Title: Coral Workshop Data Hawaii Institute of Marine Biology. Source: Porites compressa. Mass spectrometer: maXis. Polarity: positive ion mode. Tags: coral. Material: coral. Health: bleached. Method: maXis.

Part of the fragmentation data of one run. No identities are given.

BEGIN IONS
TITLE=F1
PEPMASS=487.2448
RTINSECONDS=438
122.983 13
187.162 12
232.883 11
249.191 15
286.070 11
286.871 11
354.827 12
367.197 100
368.196 34
375.437 13
396.129 11
417.233 11
419.167 22
426.389 11
END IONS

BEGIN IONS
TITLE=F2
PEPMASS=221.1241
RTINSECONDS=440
91.057 40
93.071 25
98.977 34
105.071 57
112.992 27
116.061 35
131.003 100
131.085 39
132.998 30
140.962 31
144.068 22
149.017 40
152.071 21
185.050 21
END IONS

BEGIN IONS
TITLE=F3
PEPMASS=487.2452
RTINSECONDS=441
177.065 6
282.911 6
297.117 8
311.131 6
365.957 8
367.196 100
368.199 32
369.204 9
421.296 6
427.882 6
430.021 7
441.245 7
442.143 6
445.258 6
END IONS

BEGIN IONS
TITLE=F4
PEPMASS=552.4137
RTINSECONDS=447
104.110 23
105.114 24
161.069 11
184.074 100
185.079 15
186.074 11
194.932 20
266.911 10
359.060 12
380.306 12
414.930 10
447.775 11
459.811 17
534.389 24
END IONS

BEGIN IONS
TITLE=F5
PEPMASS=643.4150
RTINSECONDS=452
109.099 6
131.081 7
191.111 6
239.094 6
293.185 6
315.216 6
341.180 100
341.257 6
342.186 36
343.183 9
360.197 10
361.194 6
436.175 6
509.160 6
END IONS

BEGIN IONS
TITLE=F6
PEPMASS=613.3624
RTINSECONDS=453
107.087 70
121.101 100
131.083 41
133.100 41
149.098 47
157.104 39
159.084 37
183.084 37
187.072 37
208.125 36
237.163 53
311.164 37
363.182 36
553.323 49
END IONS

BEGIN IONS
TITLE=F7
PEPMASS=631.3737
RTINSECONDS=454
121.103 100
125.061 37
145.100 40
147.079 39
149.097 56
157.102 41
196.120 53
197.131 47
209.134 37
211.147 75
223.145 58
237.164 36
239.108 45
319.205 51
END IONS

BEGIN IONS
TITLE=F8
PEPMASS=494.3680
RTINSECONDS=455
153.140 11
155.011 18
191.029 11
220.944 10
267.156 9
280.179 11
286.207 11
320.221 11
322.345 100
323.349 36
326.063 9
340.360 24
422.338 10
440.780 10
END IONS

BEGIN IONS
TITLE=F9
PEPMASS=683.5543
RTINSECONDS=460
275.164 12
301.143 21
322.957 12
328.232 15
353.264 100
354.266 48
421.212 11
444.823 12
498.833 13
576.865 12
609.114 15
645.067 12
650.736 13
681.210 14
END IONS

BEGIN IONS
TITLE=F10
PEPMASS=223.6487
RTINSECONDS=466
98.978 21
112.991 19
116.932 23
122.064 25
130.965 18
131.002 100
134.983 19
149.009 31
158.973 20
169.017 19
180.944 18
184.952 21
188.919 20
199.999 24
END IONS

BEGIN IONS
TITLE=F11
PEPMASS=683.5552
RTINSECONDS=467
168.067 7
221.144 6
242.141 8
262.927 9
350.886 6
353.264 100
354.268 22
399.211 10
484.799 6
500.787 7
503.829 9
534.852 7
567.180 7
569.766 7
END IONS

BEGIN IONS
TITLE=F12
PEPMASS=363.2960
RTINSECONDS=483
109.068 7
109.102 8
119.086 6
123.082 25
135.082 11
137.097 6
159.118 6
165.131 6
179.144 100
180.149 14
275.197 8
307.228 16
331.268 6
363.291 5
END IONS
